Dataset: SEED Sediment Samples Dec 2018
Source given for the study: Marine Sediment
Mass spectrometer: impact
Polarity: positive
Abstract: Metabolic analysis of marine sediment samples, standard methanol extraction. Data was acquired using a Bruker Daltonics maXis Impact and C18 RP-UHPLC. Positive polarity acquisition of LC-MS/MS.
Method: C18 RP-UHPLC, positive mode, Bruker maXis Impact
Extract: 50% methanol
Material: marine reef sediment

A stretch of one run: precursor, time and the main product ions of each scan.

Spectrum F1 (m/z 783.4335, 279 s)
{"mz": [215.1262,783.4349], "height": [4,100]}

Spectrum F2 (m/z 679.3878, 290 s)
{"mz": [89.0592,183.1357,199.1326,679.3879], "height": [4,3,8,100]}

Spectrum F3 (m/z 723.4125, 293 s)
{"mz": [199.1322,200.1378,215.1280,723.4140], "height": [10,4,9,100]}

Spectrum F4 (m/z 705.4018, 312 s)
{"mz": [644.0087,705.4037], "height": [26,100]}

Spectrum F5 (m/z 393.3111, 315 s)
{"mz": [95.0865,107.0847,135.1182,231.2106,249.2213,266.2489,267.2558,375.3005,376.3054,393.3079], "height": [5,6,12,6,9,100,11,38,16,48]}

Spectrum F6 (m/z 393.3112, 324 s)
{"mz": [109.1003,123.1168,135.1164,147.1144,231.2096,249.2197,266.2470,267.2538,291.2042,375.3024,376.3017,393.3099], "height": [7,5,4,5,8,4,100,26,4,51,13,30]}

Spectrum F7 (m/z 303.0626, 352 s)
{"mz": [70.0722,88.0762,106.0881,258.2797,284.2955,285.2997], "height": [13,37,29,12,100,40]}

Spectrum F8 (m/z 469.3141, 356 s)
{"mz": [129.0506,171.0635,173.0794,215.0902,216.0927,217.1049,259.1156,260.1191,261.1316,321.2412,469.3141], "height": [1,4,4,11,1,4,57,6,9,2,100]}

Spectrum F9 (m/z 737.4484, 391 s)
{"mz": [133.0881,200.9516,221.1394,307.2638,308.2701,481.2598,671.4025,734.0980,734.4317,734.7701,734.9444,737.4459], "height": [3,2,2,11,2,2,4,2,3,2,2,100]}

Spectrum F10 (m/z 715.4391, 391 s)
{"mz": [89.0616,133.0866,307.2621,308.2652,341.2000,610.3295,649.3899,675.3835,690.3987,690.7433,715.4348], "height": [3,4,14,2,2,2,2,2,3,2,100]}

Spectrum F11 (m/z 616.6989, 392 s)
{"mz": [267.9417,268.9929,269.9384,289.9463,290.0056,307.2624,309.9536,331.9493,333.9549,393.9725,395.9687,413.9759,415.9734,455.9884,457.9848,475.9935,477.9880,540.0076,558.0151,572.6735,613.3404,616.6973], "height": [5,5,8,5,7,11,6,7,6,24,6,13,10,16,7,28,37,100,37,7,6,79]}

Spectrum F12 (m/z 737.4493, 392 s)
{"mz": [89.0589,133.0864,258.9184,307.2621,330.9130,719.4338,734.1017,734.4370,734.7606,734.9488,735.4716,737.4469], "height": [2,2,2,10,2,2,4,8,2,2,2,100]}

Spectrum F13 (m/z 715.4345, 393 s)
{"mz": [89.0610,177.1131,307.2612,308.2665,617.3627,690.0727,690.4060,690.7401,691.0801,715.4343], "height": [5,4,8,3,3,3,4,4,3,100]}

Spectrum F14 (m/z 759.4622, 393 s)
{"mz": [133.0865,140.0679,158.9639,177.1130,216.9271,307.2652,308.2634,644.0092,690.0789,734.4326,756.4631,759.4593], "height": [14,9,5,4,4,14,5,3,3,4,4,100]}

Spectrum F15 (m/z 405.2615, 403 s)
{"mz": [283.2644,284.2671,285.2693,403.3615,405.2607], "height": [100,56,5,6,21]}

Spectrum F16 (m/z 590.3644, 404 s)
{"mz": [80.9491,89.0610,109.1028,133.0880,259.1772,307.2625,308.2682,343.2289,590.3635], "height": [1,1,2,2,1,7,2,1,100]}

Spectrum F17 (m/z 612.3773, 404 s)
{"mz": [133.0876,307.2628,308.2648,343.2230,371.1651,555.3273,612.3774], "height": [2,6,2,2,2,2,100]}

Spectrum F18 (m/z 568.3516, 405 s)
{"mz": [133.0847,158.9659,226.9525,307.2650,371.1700,372.1714,568.3506], "height": [3,1,2,3,2,1,100]}

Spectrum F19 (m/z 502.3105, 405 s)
{"mz": [109.0996,133.0871,177.1104,307.2682,502.3105], "height": [5,5,6,12,100]}

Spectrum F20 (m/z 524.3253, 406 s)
{"mz": [89.0590,307.2581,524.3237], "height": [7,6,100]}

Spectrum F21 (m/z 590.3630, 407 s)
{"mz": [128.9542,133.0857,307.2643,587.3982,588.3980,590.3625], "height": [2,2,5,13,2,100]}

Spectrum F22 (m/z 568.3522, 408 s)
{"mz": [158.9644,190.9245,226.9503,307.2582,568.3505], "height": [3,3,9,8,100]}

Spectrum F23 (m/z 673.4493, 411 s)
{"mz": [80.9485,200.9518,262.9196,607.3600,673.4485], "height": [5,11,10,10,100]}

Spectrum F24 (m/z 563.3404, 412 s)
{"mz": [111.0737,128.9541,227.2006,228.2047,236.9204,307.2662,563.3393], "height": [1,1,13,2,1,2,100]}

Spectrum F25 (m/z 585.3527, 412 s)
{"mz": [227.2018,228.2034,519.3201,519.8145,558.0126,585.3552], "height": [13,3,7,4,3,100]}

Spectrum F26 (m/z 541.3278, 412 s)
{"mz": [133.0854,177.1146,199.1035,200.9529,227.2006,228.2026,538.8184,541.3276], "height": [1,1,1,3,10,2,1,100]}

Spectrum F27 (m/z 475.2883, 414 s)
{"mz": [85.1019,89.0611,218.1013,227.2009,228.2043,472.2727,472.7816,475.2871], "height": [1,1,1,21,4,1,1,100]}

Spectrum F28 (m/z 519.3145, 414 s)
{"mz": [227.2031,228.2082,243.0235,453.2726,453.7735,517.3710,519.3140], "height": [10,5,2,4,3,5,100]}

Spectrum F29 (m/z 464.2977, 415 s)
{"mz": [89.0601,95.0864,189.0435,227.2006,228.2042,229.2010,233.0758,277.0984,333.1933,377.2169,431.2627,431.7614], "height": [3,3,4,100,13,3,3,3,5,5,13,8]}

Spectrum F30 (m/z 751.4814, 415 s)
{"mz": [751.4813], "height": [100]}

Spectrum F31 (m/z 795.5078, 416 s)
{"mz": [663.4274,795.5079], "height": [1,100]}

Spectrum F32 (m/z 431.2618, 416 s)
{"mz": [158.9632,174.0729,227.2016,228.2053,429.3206,431.2623], "height": [12,15,58,22,39,100]}

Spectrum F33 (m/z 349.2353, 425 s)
{"mz": [349.1831,349.2338], "height": [22,100]}

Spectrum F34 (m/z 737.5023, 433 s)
{"mz": [200.9529,737.5018], "height": [1,100]}

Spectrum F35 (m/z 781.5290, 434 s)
{"mz": [200.9534,226.9518,232.9166,304.9203,781.5288], "height": [3,9,3,3,100]}

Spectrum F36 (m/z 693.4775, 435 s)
{"mz": [128.9514,158.9642,216.9251,226.9526,693.4759], "height": [2,3,3,5,100]}

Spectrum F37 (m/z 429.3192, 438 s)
{"mz": [158.9656,311.2946,312.2986,429.3185], "height": [1,43,6,100]}

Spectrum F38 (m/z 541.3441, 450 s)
{"mz": [128.9557,158.9644,200.9504,541.3431], "height": [4,5,19,100]}

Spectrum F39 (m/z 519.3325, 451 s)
{"mz": [200.9565,519.3329], "height": [3,100]}

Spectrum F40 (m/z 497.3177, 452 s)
{"mz": [158.9641,226.9554,497.3204], "height": [7,6,100]}

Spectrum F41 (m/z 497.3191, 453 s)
{"mz": [90.9756,128.9555,158.9659,226.9547,497.3205], "height": [8,4,6,5,100]}

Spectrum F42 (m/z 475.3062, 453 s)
{"mz": [200.9524,475.3052], "height": [2,100]}

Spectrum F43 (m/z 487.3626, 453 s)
{"mz": [81.0690,85.0654,91.0551,111.0797,127.0800,128.9551,133.1002,134.1041,149.0957,150.0981,153.0893,158.9623,171.1038,265.0814,487.3619], "height": [5,5,8,7,4,6,63,12,20,5,6,4,8,18,100]}

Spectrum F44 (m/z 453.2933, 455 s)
{"mz": [453.2933], "height": [100]}

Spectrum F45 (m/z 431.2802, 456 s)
{"mz": [90.9765,226.9492,311.2954,431.2787], "height": [10,8,11,100]}

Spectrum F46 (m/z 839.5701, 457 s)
{"mz": [158.9664,226.9515,362.9238,836.5051,839.5704], "height": [1,5,2,1,100]}

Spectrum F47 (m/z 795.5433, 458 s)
{"mz": [795.5436], "height": [100]}

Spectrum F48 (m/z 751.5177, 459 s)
{"mz": [751.5175], "height": [100]}

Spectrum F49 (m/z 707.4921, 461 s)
{"mz": [707.4918], "height": [100]}

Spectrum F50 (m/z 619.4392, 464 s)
{"mz": [125.9925,269.9361,287.9512,289.9434,290.9299,329.9567,331.9532,351.9612,352.9447,353.9560,373.9638,393.9701,413.9773,415.9725,455.9864,457.9820,475.9931,477.9888,540.0057,541.0092,558.0165,619.4396], "height": [1,1,1,2,1,1,2,2,1,1,1,5,3,3,4,1,5,7,20,2,6,100]}

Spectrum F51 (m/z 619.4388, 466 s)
{"mz": [125.9930,287.9494,289.9438,290.9283,291.9373,331.9519,333.9509,351.9626,353.9555,373.9673,393.9707,395.9675,413.9760,415.9734,455.9881,457.9857,475.9931,477.9900,540.0065,541.0080,558.0154,619.4390], "height": [2,2,3,2,2,5,2,3,2,2,7,2,6,5,8,3,7,16,36,3,13,100]}

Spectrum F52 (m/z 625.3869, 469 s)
{"mz": [331.9532,393.9711,415.9719,455.9862,475.9931,477.9899,540.0060,541.0084,558.0161,622.0283,623.0307], "height": [2,3,2,3,3,5,12,4,4,100,26]}

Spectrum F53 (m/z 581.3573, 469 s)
{"mz": [581.3594], "height": [100]}

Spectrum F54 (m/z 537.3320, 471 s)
{"mz": [200.9530,307.2655,537.3323], "height": [7,3,100]}

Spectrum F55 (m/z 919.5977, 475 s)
{"mz": [190.9241,216.9221,226.9500,264.9291,378.9149,916.0730,916.5766,919.5977], "height": [2,3,4,2,2,2,2,100]}

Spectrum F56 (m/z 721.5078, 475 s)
{"mz": [90.9764,200.9565,242.9414,310.9239,437.1902,721.5062], "height": [6,11,5,4,4,100]}

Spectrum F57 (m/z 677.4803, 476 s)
{"mz": [158.9631,200.9512,226.9509,336.9245,677.4832], "height": [3,21,5,4,100]}

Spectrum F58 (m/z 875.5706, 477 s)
{"mz": [200.9533,216.9238,226.9508,875.5707], "height": [5,4,9,100]}

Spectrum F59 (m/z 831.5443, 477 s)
{"mz": [90.9760,158.9640,200.9510,216.9230,218.9164,226.9530,368.8843,420.9020,430.9119,831.5458], "height": [1,2,1,2,1,5,1,1,1,100]}

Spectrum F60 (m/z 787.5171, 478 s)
{"mz": [90.9761,140.0679,226.9501,310.9256,378.9149,787.5192], "height": [1,1,2,2,1,100]}
